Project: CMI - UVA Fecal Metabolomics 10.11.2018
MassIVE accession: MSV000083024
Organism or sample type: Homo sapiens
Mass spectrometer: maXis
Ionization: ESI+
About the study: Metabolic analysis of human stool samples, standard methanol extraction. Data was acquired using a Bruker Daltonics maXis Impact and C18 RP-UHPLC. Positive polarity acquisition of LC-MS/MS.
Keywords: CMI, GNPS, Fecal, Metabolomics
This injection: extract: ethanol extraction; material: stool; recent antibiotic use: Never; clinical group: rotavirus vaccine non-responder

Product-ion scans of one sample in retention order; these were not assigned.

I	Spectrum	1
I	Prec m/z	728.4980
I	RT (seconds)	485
Peak m/z   rel_int
---------------------
81.0321    60
87.0452    45
117.0927   61
166.1308   50
186.1277   54
215.1469   65
233.1766   58
447.2955   44
621.4189   56
728.4971   999

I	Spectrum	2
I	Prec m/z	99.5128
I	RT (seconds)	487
Peak m/z   rel_int
---------------------
79.0013    77
80.9737    66
83.0157    123
88.0046    733
89.0030    81
90.9513    70
97.0089    999
98.0031    132

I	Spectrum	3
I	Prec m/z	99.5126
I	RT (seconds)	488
Peak m/z   rel_int
---------------------
78.9989    71
87.9372    48
88.0045    314
89.0028    71
97.0107    999
98.0078    107

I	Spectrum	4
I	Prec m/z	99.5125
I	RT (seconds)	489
Peak m/z   rel_int
---------------------
78.9984    209
88.0060    333
92.9465    78
97.0090    999
98.0075    434

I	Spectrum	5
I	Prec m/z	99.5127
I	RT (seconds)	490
Peak m/z   rel_int
---------------------
77.9311    82
78.9995    189
83.9887    117
88.0029    497
89.0005    105
97.0095    999
98.0077    306

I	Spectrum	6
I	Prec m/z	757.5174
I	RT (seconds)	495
Peak m/z   rel_int
---------------------
81.0305    26
87.0436    31
117.0925   22
179.1124   19
181.0868   18
423.1115   17
487.3141   21
505.3517   17
563.3847   22
757.5172   999

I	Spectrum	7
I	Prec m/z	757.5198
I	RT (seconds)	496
Peak m/z   rel_int
---------------------
139.0729   25
186.1280   39
233.1762   25
337.1158   16
389.2648   19
409.2645   19
525.3417   19
564.3892   22
728.6173   17
757.5174   999

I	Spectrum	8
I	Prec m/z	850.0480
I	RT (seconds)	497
Peak m/z   rel_int
---------------------
212.9131   120
245.9330   97
246.9199   88
267.9971   91
319.1922   81
472.9411   91
675.9755   223
808.0013   999
809.0179   145
846.2117   81

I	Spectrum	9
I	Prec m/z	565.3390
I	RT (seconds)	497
Peak m/z   rel_int
---------------------
282.2786   716
283.2845   217
284.2817   170
299.3040   273
300.3100   147
309.3260   205
310.3223   413
311.3197   111
327.3391   386
565.3317   999

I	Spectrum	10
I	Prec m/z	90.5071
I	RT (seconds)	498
Peak m/z   rel_int
---------------------
75.9454    363
80.9198    192
88.0030    999

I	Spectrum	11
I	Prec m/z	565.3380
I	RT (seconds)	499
Peak m/z   rel_int
---------------------
183.1067   102
184.0760   146
281.2941   137
282.2809   290
299.3060   257
310.3159   602
311.3162   315
327.3434   452
381.2172   102
565.3354   999

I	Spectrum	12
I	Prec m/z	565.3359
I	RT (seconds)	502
Peak m/z   rel_int
---------------------
121.0653   90
281.3041   108
282.2775   184
283.2855   220
299.3054   256
309.3383   115
310.3115   179
327.3376   214
337.1102   136
565.3375   999

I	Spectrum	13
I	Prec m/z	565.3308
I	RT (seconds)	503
Peak m/z   rel_int
---------------------
180.9227   77
263.2378   80
282.2826   269
299.3040   97
309.3343   194
310.3108   360
311.3136   183
327.3388   189
328.3456   97
565.3375   999

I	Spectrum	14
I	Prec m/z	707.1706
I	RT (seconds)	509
Peak m/z   rel_int
---------------------
223.0721   145
226.0413   280
266.9983   206
286.0144   255
287.0092   155
300.0615   176
357.0625   251
365.1381   417
447.1225   149
707.1671   999

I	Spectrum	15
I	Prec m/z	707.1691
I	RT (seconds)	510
Peak m/z   rel_int
---------------------
190.9052   131
209.0132   118
224.0654   173
225.0517   139
285.0233   150
299.0655   102
359.0312   104
365.1419   289
430.0944   117
707.1736   999

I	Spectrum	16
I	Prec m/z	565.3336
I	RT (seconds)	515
Peak m/z   rel_int
---------------------
173.1044   71
281.2947   96
282.2840   228
283.2761   110
299.3032   110
309.3272   67
310.3157   199
365.1434   88
365.7979   67
565.3378   999

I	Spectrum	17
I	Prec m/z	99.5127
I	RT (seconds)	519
Peak m/z   rel_int
---------------------
78.9981    245
79.9957    87
88.0039    455
92.9471    108
97.0101    999
98.0051    100

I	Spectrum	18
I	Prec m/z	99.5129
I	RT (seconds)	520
Peak m/z   rel_int
---------------------
78.9984    79
88.0050    265
89.0034    168
93.0018    74
95.8747    59
97.0100    999
97.0819    31
98.0062    313

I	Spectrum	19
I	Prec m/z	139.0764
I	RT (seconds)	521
Peak m/z   rel_int
---------------------
78.9397    115
80.9468    60
81.0259    103
85.0302    66
94.0648    112
111.0678   100
116.9738   126
123.0829   112
126.9635   89
139.0777   999

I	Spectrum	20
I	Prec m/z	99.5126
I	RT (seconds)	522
Peak m/z   rel_int
---------------------
78.9974    97
88.0039    784
97.0099    999
98.0117    256

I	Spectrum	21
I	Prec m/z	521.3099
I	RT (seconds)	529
Peak m/z   rel_int
---------------------
119.0854   182
155.0343   116
165.1295   139
187.1131   119
210.9954   139
225.0577   142
258.8879   125
456.0283   119
456.7368   114
521.3156   999

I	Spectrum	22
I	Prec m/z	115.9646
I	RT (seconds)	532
Peak m/z   rel_int
---------------------
92.9480    177
115.9657   999

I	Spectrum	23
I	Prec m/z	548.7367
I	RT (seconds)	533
Peak m/z   rel_int
---------------------
87.0456    149
99.0809    438
108.0864   548
111.1191   108
115.0761   211
117.0916   999
137.1096   144
175.1339   195
233.1764   126
296.2794   116

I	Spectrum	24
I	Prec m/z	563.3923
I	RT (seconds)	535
Peak m/z   rel_int
---------------------
87.0445    423
117.0895   999
175.1330   742
186.1221   423
244.1689   377
282.2833   614
310.3097   456
438.2914   568
447.2920   746
505.3410   717

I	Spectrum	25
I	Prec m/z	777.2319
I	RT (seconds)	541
Peak m/z   rel_int
---------------------
149.0481   378
223.0638   378
225.0455   999
285.0047   621
297.0884   438
299.0650   967
356.0707   713
371.0989   960
503.1087   512
694.0047   590

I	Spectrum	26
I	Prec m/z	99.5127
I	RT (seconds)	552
Peak m/z   rel_int
---------------------
78.9995    159
88.0061    133
89.0005    97
96.9070    38
97.0103    999
98.0087    256

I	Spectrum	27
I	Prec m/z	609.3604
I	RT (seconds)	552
Peak m/z   rel_int
---------------------
108.0872   49
134.9953   43
139.0383   46
157.1093   49
181.1226   43
284.2735   53
297.1355   49
351.7274   46
422.2504   47
609.3604   999

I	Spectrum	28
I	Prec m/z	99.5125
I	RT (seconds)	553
Peak m/z   rel_int
---------------------
78.9967    132
88.0023    182
89.0006    178
97.0103    999

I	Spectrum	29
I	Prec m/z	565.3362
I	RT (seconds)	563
Peak m/z   rel_int
---------------------
108.0878   71
123.1197   64
187.9989   79
277.1208   73
281.2990   300
282.2810   265
308.2979   88
309.3319   110
310.3101   378
565.3357   999

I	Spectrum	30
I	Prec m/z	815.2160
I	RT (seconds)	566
Peak m/z   rel_int
---------------------
149.0477   147
225.0429   407
239.0950   275
265.0236   160
269.9799   136
281.0526   158
285.0117   174
299.0645   550
300.0647   176
355.0693   999

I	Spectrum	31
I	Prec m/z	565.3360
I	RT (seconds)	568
Peak m/z   rel_int
---------------------
95.0923    50
281.2911   75
282.2804   252
283.2865   53
309.3211   72
310.3143   346
315.1561   49
327.3503   45
328.3444   59
565.3353   999

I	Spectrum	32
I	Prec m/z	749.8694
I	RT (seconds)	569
Peak m/z   rel_int
---------------------
81.0314    213
87.0456    298
99.0825    245
101.0976   289
115.0757   263
117.0922   999
175.1358   358
195.1471   198
233.1757   325
505.3431   188

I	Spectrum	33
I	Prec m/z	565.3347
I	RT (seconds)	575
Peak m/z   rel_int
---------------------
265.2521   90
282.2802   413
283.2827   124
299.3113   196
308.2936   135
309.3283   92
310.3133   337
312.3160   93
327.3340   84
565.3333   999

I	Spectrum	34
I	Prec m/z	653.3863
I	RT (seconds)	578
Peak m/z   rel_int
---------------------
264.2645   104
265.2754   247
271.1486   77
289.1844   60
311.1606   56
337.1026   516
338.1085   186
339.1143   67
651.5422   63
653.3871   999

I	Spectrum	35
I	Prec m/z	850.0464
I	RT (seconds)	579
Peak m/z   rel_int
---------------------
212.9159   73
246.9252   62
248.9216   72
283.2617   215
299.9280   89
655.9811   61
675.9908   147
807.9979   999
808.9990   154
810.0004   75

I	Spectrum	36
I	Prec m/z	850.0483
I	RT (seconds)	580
Peak m/z   rel_int
---------------------
81.0680    87
228.9092   69
245.9364   56
265.2589   68
299.9318   121
445.1205   54
675.9837   176
808.0030   999
809.0005   174
850.0500   74

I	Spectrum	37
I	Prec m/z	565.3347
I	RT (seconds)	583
Peak m/z   rel_int
---------------------
85.0696    34
145.9425   30
265.2547   62
282.2789   207
283.2819   92
309.3257   35
310.3116   90
327.3396   43
385.3546   37
565.3344   999

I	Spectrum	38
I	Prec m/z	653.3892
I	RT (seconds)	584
Peak m/z   rel_int
---------------------
97.0677    51
197.0813   59
264.2740   168
265.2847   90
266.2708   65
337.1022   306
338.1177   67
389.2473   87
633.6489   53
653.3898   999

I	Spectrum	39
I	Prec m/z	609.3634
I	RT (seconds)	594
Peak m/z   rel_int
---------------------
85.0665    37
117.0907   35
125.0972   34
199.0048   35
264.2714   56
321.2416   37
329.1601   35
365.1474   40
513.3820   38
609.3621   999

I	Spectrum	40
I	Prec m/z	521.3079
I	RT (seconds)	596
Peak m/z   rel_int
---------------------
149.0485   202
161.0590   87
190.9098   71
197.0825   82
209.0139   130
223.0300   94
225.0444   99
230.8577   78
299.0634   183
521.3105   999

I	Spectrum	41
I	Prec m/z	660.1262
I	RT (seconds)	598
Peak m/z   rel_int
---------------------
81.0303    999
215.1462   525
380.2469   540
389.2601   492
409.2669   677
447.2906   578
448.2903   473
467.3038   507
496.8306   653
563.3802   502
